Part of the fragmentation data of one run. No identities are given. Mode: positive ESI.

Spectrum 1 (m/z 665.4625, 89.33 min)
ms2 <- data.frame(mass_to_charge = c(609.4366, 608.4080, 553.3566, 647.6122, 552.4624, 648.6623, 606.8108, 646.8975, 605.5966, 551.5842),
  intensity = c(100, 26, 19, 16, 9, 5, 5, 4, 4, 3))

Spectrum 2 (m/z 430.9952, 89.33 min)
ms2 <- data.frame(mass_to_charge = c(98.9840, 311.2948, 104.9923, 208.9535, 210.9504, 312.2982, 320.9188, 316.9264, 343.0153, 361.0277),
  intensity = c(100, 78, 41, 41, 24, 16, 9, 7, 5, 4))

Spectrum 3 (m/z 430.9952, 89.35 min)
ms2 <- data.frame(mass_to_charge = c(311.3292, 320.9241, 413.3175, 319.0266, 371.0743, 412.4413, 312.3611, 348.9898, 237.1310, 343.1903),
  intensity = c(100, 54, 41, 27, 26, 22, 21, 20, 14, 12))

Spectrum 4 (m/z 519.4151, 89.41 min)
ms2 <- data.frame(mass_to_charge = c(519.4081, 104.9920, 109.1009, 179.0272, 437.2624, 181.0828, 505.3432, 413.8924, 285.1738, 412.2054),
  intensity = c(100, 34, 34, 32, 27, 25, 20, 20, 20, 19))

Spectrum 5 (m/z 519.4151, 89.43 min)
ms2 <- data.frame(mass_to_charge = c(501.4388, 459.2295, 461.3642, 502.3505, 437.1378, 475.5519, 457.5177, 431.4191, 435.0519, 476.5124),
  intensity = c(100, 30, 18, 15, 12, 10, 9, 9, 7, 6))

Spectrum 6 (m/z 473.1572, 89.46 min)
ms2 <- data.frame(mass_to_charge = c(195.0362, 417.2196, 361.1566, 237.0832, 116.9683, 104.9923, 305.0944, 103.0752, 296.9410, 227.0418),
  intensity = c(100, 74, 66, 23, 16, 16, 13, 10, 6, 6))

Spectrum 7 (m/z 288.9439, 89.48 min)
ms2 <- data.frame(mass_to_charge = c(104.9922, 106.0861, 172.9718, 227.2008, 174.9146, 229.0342, 228.2038, 144.9402, 206.9530),
  intensity = c(100, 38, 21, 18, 16, 6, 3, 2, 2))

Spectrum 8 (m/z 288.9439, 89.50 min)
ms2 <- data.frame(mass_to_charge = c(106.0223, 104.9585, 271.1404, 227.1651, 270.1613, 229.1332, 246.0648, 230.9281, 247.1736, 243.0973),
  intensity = c(100, 99, 41, 36, 26, 22, 13, 13, 12, 10))

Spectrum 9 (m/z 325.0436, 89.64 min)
ms2 <- data.frame(mass_to_charge = c(307.2570, 265.0345, 306.2853, 267.1472, 181.0176, 283.2164, 289.2694, 266.0811, 279.2632, 193.1088),
  intensity = c(100, 54, 23, 20, 17, 14, 14, 13, 9, 8))

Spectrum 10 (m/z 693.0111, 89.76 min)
ms2 <- data.frame(mass_to_charge = c(634.9063, 633.1619, 674.6422, 675.5464, 676.3590, 309.3413, 608.3408, 611.5043, 657.6449, 575.1649),
  intensity = c(100, 39, 36, 32, 9, 8, 6, 6, 5, 5))

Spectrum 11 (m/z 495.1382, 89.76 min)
ms2 <- data.frame(mass_to_charge = c(259.0649, 439.2033, 383.1410),
  intensity = c(100, 36, 9))

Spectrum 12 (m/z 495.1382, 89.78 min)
ms2 <- data.frame(mass_to_charge = c(259.0276, 439.2828, 477.4040, 435.4233, 476.5390, 413.3877, 383.1366, 437.3736, 478.4389, 436.3965),
  intensity = c(100, 74, 17, 10, 9, 5, 5, 5, 4, 3))

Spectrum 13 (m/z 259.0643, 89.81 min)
ms2 <- data.frame(mass_to_charge = c(217.0651, 241.2198, 156.9447, 242.2306, 177.0476, 199.2247, 230.2823, 216.2596, 231.2709, 214.9827),
  intensity = c(100, 93, 37, 28, 21, 16, 15, 15, 12, 11))

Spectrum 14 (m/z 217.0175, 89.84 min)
ms2 <- data.frame(mass_to_charge = c(157.0573, 173.0258, 199.1313, 155.0061, 156.1441, 115.1479, 158.0354, 175.1364, 189.0728, 135.0111),
  intensity = c(100, 46, 44, 20, 11, 11, 11, 7, 6, 6))

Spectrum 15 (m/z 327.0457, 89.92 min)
ms2 <- data.frame(mass_to_charge = c(266.9875, 224.9793, 223.9950, 98.9841, 266.0056, 267.0118, 249.9742, 233.0365, 267.9937, 216.9890),
  intensity = c(100, 56, 20, 19, 17, 14, 10, 9, 7, 6))

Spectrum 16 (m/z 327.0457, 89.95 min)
ms2 <- data.frame(mass_to_charge = c(267.0001, 250.9619, 309.1693, 285.0781, 308.1699, 197.0460, 269.0573, 244.9741, 133.0226, 253.0709),
  intensity = c(100, 52, 43, 25, 22, 17, 16, 14, 11, 11))

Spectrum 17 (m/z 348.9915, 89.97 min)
ms2 <- data.frame(mass_to_charge = c(331.2807, 289.0391, 266.8675, 330.3098, 290.9554, 307.1687, 261.1817, 332.2564, 307.9904, 195.1364),
  intensity = c(100, 41, 27, 25, 21, 20, 15, 11, 10, 9))

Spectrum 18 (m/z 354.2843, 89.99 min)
ms2 <- data.frame(mass_to_charge = c(103.0079, 175.0246, 336.2188, 337.2327, 294.1358, 296.2167, 295.1100, 269.1088, 310.2420, 272.0037),
  intensity = c(100, 53, 26, 25, 5, 4, 3, 3, 3, 2))

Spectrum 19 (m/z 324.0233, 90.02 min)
ms2 <- data.frame(mass_to_charge = c(264.9874, 222.9769, 264.0036, 239.0004, 179.0269, 138.0007, 109.1015, 162.0006, 268.1688),
  intensity = c(100, 42, 40, 9, 3, 3, 2, 2, 2))

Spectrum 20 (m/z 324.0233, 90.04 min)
ms2 <- data.frame(mass_to_charge = c(305.2367, 306.2491, 264.1637, 265.1232, 263.2377, 307.2053, 178.9596, 239.0351, 279.2966, 281.2125),
  intensity = c(100, 92, 42, 38, 30, 28, 22, 13, 13, 12))

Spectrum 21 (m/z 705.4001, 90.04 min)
ms2 <- data.frame(mass_to_charge = c(259.0650, 469.3286, 184.0734, 579.3605, 453.2174),
  intensity = c(100, 31, 23, 11, 2))

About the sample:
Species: Homo sapiens
Instrument: LTQ Orbitrap Velos
Time: 0 hours
Material: Calu-3 2B4 cells
Method: lipidomics, positive mode
Treatment: mock infection
Study: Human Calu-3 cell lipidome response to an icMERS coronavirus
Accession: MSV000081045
